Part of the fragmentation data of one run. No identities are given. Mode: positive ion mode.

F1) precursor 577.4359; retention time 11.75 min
++++ 50-100%: 577.441. +++ 20-50%: 575.406. ++ 5-20%: 295.187, 521.214, 535.243, 536.228, 538.235, 574.901.

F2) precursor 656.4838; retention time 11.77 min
++++ 50-100%: 225.076, 549.339, 656.482. +++ 20-50%: 197.080, 207.065, 377.190, 419.200, 437.208, 544.354, 546.374.

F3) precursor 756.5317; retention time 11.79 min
++++ 50-100%: 756.539. +++ 20-50%: 320.153. ++ 5-20%: 274.145, 302.135, 321.159, 532.288, 584.388, 644.406, 696.523, 711.370.

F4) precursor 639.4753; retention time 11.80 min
++++ 50-100%: 225.077. +++ 20-50%: 226.082, 243.088, 355.214. ++ 5-20%: 133.066, 179.071, 197.082, 207.065, 467.342, 468.346.

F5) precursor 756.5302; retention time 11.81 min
++++ 50-100%: 320.149, 756.537. +++ 20-50%: 584.390. ++ 5-20%: 256.131, 274.144, 302.139, 321.155, 644.409, 696.518, 697.527.

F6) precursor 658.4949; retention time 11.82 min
++++ 50-100%: 225.076. +++ 20-50%: 207.066, 489.318, 549.338, 601.444, 658.501. ++ 5-20%: 179.071, 377.194, 546.376, 602.449.

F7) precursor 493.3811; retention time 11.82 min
++++ 50-100%: 493.387. ++ 5-20%: 381.262, 382.266. + 0-5%: 269.138, 274.802, 469.807, 471.791, 477.486.

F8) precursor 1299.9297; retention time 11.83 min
++++ 50-100%: 661.466, 662.471. +++ 20-50%: 663.468. ++ 5-20%: 601.441, 658.502, 659.509, 1296.899, 1297.915. + 0-5%: 660.490, 661.551.

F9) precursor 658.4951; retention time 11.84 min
++++ 50-100%: 225.076, 658.499. +++ 20-50%: 207.064, 489.318, 546.373, 549.335, 601.440. ++ 5-20%: 179.070, 226.077, 377.193.

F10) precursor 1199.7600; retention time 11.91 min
++++ 50-100%: 219.179, 563.222, 564.234, 675.355, 676.357, 732.420, 900.623, 1194.846, 1196.841, 1197.833.

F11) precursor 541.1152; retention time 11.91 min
++++ 50-100%: 541.123. ++ 5-20%: 149.065, 281.047, 283.053, 302.072, 343.021, 505.093, 505.129, 523.429, 538.177.

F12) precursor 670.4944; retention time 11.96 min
++++ 50-100%: 558.382, 670.498. +++ 20-50%: 446.246. ++ 5-20%: 316.110, 337.228, 428.240, 429.251, 450.367, 559.381, 560.387.

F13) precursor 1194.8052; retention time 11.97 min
++++ 50-100%: 563.223, 619.285, 675.349, 729.280. +++ 20-50%: 219.169, 730.288, 731.415, 768.319, 901.636, 1194.819.

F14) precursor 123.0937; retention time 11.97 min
++++ 50-100%: 106.064, 107.071. +++ 20-50%: 92.048, 103.958, 105.953, 108.075, 121.088.

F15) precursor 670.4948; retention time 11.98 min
++++ 50-100%: 670.497. +++ 20-50%: 446.245, 558.372. ++ 5-20%: 447.252, 559.372. + 0-5%: 193.079, 316.111, 334.123, 335.123, 428.237.

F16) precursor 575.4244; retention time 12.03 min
++++ 50-100%: 575.423. ++ 5-20%: 351.174, 463.299, 464.302. + 0-5%: 239.052, 333.162, 352.179, 465.309, 573.423.

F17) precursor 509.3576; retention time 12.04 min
++++ 50-100%: 509.357. ++ 5-20%: 382.786, 417.273, 507.324.

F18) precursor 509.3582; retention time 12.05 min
++++ 50-100%: 509.358. ++ 5-20%: 202.866, 324.026, 332.801, 507.329.

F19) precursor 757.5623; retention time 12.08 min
++++ 50-100%: 757.562. ++ 5-20%: 299.064, 319.125, 371.095, 432.243, 505.455, 515.375, 516.385, 543.380, 567.776.

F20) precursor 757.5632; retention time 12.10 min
++++ 50-100%: 757.568. ++ 5-20%: 285.005, 299.066, 431.249, 432.246, 515.379, 561.390, 645.443, 646.453, 691.511.

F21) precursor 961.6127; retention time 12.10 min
++++ 50-100%: 958.656, 961.625. +++ 20-50%: 349.131, 959.663. ++ 5-20%: 285.113, 322.140, 331.118, 350.129, 423.206, 899.626.

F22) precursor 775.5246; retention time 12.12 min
++++ 50-100%: 663.411, 665.422, 773.569. +++ 20-50%: 147.085, 184.074, 281.080, 285.099, 369.136, 664.411, 719.475.

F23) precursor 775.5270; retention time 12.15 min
++++ 50-100%: 775.535. +++ 20-50%: 663.408. ++ 5-20%: 184.071, 267.087, 268.086, 664.393, 665.422, 717.525, 772.471, 772.620.

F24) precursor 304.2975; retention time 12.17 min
++++ 50-100%: 304.297. +++ 20-50%: 91.052, 212.234. ++ 5-20%: 213.237. + 0-5%: 126.966, 129.988, 161.084, 172.115, 185.874, 227.009.

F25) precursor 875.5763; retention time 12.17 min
++++ 50-100%: 323.107, 872.604, 873.614, 875.572. +++ 20-50%: 305.096, 812.605, 815.572. ++ 5-20%: 259.094, 287.089, 306.097.

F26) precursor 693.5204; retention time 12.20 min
++++ 50-100%: 693.517. ++ 5-20%: 235.095, 411.269, 651.463, 690.514, 691.441, 691.503. + 0-5%: 691.393.

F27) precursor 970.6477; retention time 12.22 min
++++ 50-100%: 970.645. +++ 20-50%: 418.179, 910.627. ++ 5-20%: 122.094, 354.168, 364.151, 373.180, 400.172, 911.633, 912.643.

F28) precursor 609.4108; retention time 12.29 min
++++ 50-100%: 609.414. ++ 5-20%: 369.208, 606.450.

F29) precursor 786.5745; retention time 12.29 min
++++ 50-100%: 235.095, 677.417, 786.585. +++ 20-50%: 279.083, 467.413, 678.442, 729.534. ++ 5-20%: 350.210, 565.298, 784.184.

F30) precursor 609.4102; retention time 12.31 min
++++ 50-100%: 369.212, 441.229. +++ 20-50%: 183.134, 292.312, 605.905, 606.426, 607.426. ++ 5-20%: 355.074, 606.377.

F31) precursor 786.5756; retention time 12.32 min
++++ 50-100%: 279.090, 677.429. +++ 20-50%: 235.096, 505.283, 565.303, 609.414, 674.453, 675.470, 729.527, 784.570.

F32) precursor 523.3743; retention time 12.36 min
++++ 50-100%: 523.380. ++ 5-20%: 477.229, 521.355.

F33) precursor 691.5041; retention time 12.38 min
++++ 50-100%: 691.510. +++ 20-50%: 579.388, 689.500. ++ 5-20%: 467.267, 577.369, 580.386, 581.389. + 0-5%: 355.132, 449.257, 465.243.

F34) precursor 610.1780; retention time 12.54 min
++++ 50-100%: 355.068, 610.178. +++ 20-50%: 149.044, 221.083, 239.094, 266.999, 281.049, 285.010, 299.059, 356.070.

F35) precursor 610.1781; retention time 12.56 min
++++ 50-100%: 149.046, 221.085, 285.011, 355.072, 610.184. +++ 20-50%: 239.097, 267.002, 281.051, 299.062, 356.071.

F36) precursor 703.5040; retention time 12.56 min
++++ 50-100%: 703.513. +++ 20-50%: 591.386. ++ 5-20%: 479.264, 592.385, 595.492, 633.439, 700.544, 701.465, 701.529. + 0-5%: 593.388.

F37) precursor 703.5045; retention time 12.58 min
++++ 50-100%: 703.509. +++ 20-50%: 591.385. ++ 5-20%: 479.256, 592.385. + 0-5%: 367.142, 368.141, 461.250, 480.259, 593.395, 647.461.

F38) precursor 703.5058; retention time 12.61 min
++++ 50-100%: 703.504. +++ 20-50%: 591.381. ++ 5-20%: 479.257, 592.386. + 0-5%: 367.134, 461.241, 480.255, 517.320, 593.389, 701.514.

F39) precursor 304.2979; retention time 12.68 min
++++ 50-100%: 304.295. ++ 5-20%: 212.234. + 0-5%: 213.239, 259.988.

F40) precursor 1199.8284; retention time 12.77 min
++++ 50-100%: 537.385. +++ 20-50%: 538.388, 685.423. ++ 5-20%: 539.389, 686.422, 1199.827. + 0-5%: 540.376, 540.404, 541.384.

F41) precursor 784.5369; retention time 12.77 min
++++ 50-100%: 122.093. +++ 20-50%: 663.445. ++ 5-20%: 123.094, 124.085, 439.198, 495.262, 552.319, 664.439, 784.526.

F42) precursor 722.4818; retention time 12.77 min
++++ 50-100%: 495.257, 663.440, 664.445. +++ 20-50%: 439.197, 496.262, 551.317, 607.385, 685.421, 686.426. ++ 5-20%: 665.454.

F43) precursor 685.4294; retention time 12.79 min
++++ 50-100%: 685.426. + 0-5%: 321.071, 496.248, 537.381, 540.003, 642.858, 664.448, 683.235, 683.323, 683.419.

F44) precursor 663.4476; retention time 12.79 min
++++ 50-100%: 439.196, 495.259, 663.445. +++ 20-50%: 383.134, 496.260, 551.320, 607.380, 608.385. ++ 5-20%: 440.198, 552.323.

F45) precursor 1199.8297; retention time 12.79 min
++++ 50-100%: 537.388. +++ 20-50%: 538.390, 685.425. ++ 5-20%: 539.388, 686.427, 1199.820. + 0-5%: 540.393, 687.430.

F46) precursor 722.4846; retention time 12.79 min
++++ 50-100%: 495.259, 663.444, 685.425. +++ 20-50%: 551.320, 664.446, 686.426. ++ 5-20%: 439.198, 496.260, 552.323, 665.448.

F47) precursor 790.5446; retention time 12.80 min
++++ 50-100%: 128.105, 130.156. +++ 20-50%: 664.444. ++ 5-20%: 122.095, 123.091, 124.085, 128.139, 495.261, 607.379, 663.441.

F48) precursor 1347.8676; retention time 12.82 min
++++ 50-100%: 685.427, 686.428. +++ 20-50%: 1347.859. ++ 5-20%: 663.456, 687.429. + 0-5%: 608.410, 665.447, 680.468, 688.439, 726.437.

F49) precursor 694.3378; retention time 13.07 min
++++ 50-100%: 653.316. +++ 20-50%: 654.320, 655.316. ++ 5-20%: 637.284, 638.291, 639.290, 640.282, 653.229, 656.314. + 0-5%: 657.323.

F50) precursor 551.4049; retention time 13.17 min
++++ 50-100%: 551.412. ++ 5-20%: 103.673.

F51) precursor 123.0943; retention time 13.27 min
++++ 50-100%: 107.072. +++ 20-50%: 106.065, 108.076. ++ 5-20%: 103.953, 121.095.

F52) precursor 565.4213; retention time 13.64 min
++++ 50-100%: 310.320, 562.412. +++ 20-50%: 281.309, 282.284, 283.289, 284.291, 563.354.

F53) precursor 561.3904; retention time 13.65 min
++++ 50-100%: 282.286, 310.315, 376.788, 543.453, 559.405.

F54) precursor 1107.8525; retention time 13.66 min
++++ 50-100%: 565.434. +++ 20-50%: 566.439, 567.444. + 0-5%: 444.215, 1104.747.

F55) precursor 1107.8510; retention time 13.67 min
++++ 50-100%: 565.435. +++ 20-50%: 566.436. ++ 5-20%: 567.440, 568.443. + 0-5%: 565.300, 566.525, 567.349, 569.429, 1031.802, 1104.681.

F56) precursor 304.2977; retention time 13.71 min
++++ 50-100%: 91.054, 212.241. ++ 5-20%: 135.078, 160.099, 213.247.

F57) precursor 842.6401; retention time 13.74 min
++++ 50-100%: 207.101, 279.091, 297.105, 674.485, 733.491, 785.595. +++ 20-50%: 217.088, 235.096, 251.090, 840.659.

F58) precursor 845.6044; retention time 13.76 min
++++ 50-100%: 279.092, 297.099, 785.601. +++ 20-50%: 235.100, 561.357, 733.496, 734.517, 786.609, 842.659, 843.653.

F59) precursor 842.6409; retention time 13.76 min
++++ 50-100%: 207.107, 279.093. +++ 20-50%: 235.097, 251.095, 261.084, 297.099, 673.472, 733.501, 785.611, 786.609.

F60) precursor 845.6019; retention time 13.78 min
++++ 50-100%: 279.090. +++ 20-50%: 235.101, 297.102, 673.471, 730.522, 733.499, 785.596, 786.608, 842.652, 843.665.

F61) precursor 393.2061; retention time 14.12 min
++++ 50-100%: 226.952, 320.133, 391.193. +++ 20-50%: 251.113, 391.337.

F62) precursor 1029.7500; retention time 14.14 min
++++ 50-100%: 1029.757. +++ 20-50%: 351.106. ++ 5-20%: 265.963, 859.615, 917.618, 917.670, 969.746, 970.738, 1026.782, 1027.752.

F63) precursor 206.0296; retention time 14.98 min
++++ 50-100%: 163.019. +++ 20-50%: 145.007. ++ 5-20%: 85.988, 102.997, 119.031, 121.007, 163.105, 181.031, 181.964, 183.028.

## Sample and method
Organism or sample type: Tunicata
Acquired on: Bruker Maxis qTOF
Preparation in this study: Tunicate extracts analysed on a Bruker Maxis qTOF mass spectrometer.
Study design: Extracts of South African tunicates were profiled by LC-MS/MS for molecular networking. The runs are individual collected specimens with no designed comparison.
Method: Bruker Maxis qTOF
Setting: South Africa marine collection
Material: tunicate extract
Project: South African Tunicate Collection
Repository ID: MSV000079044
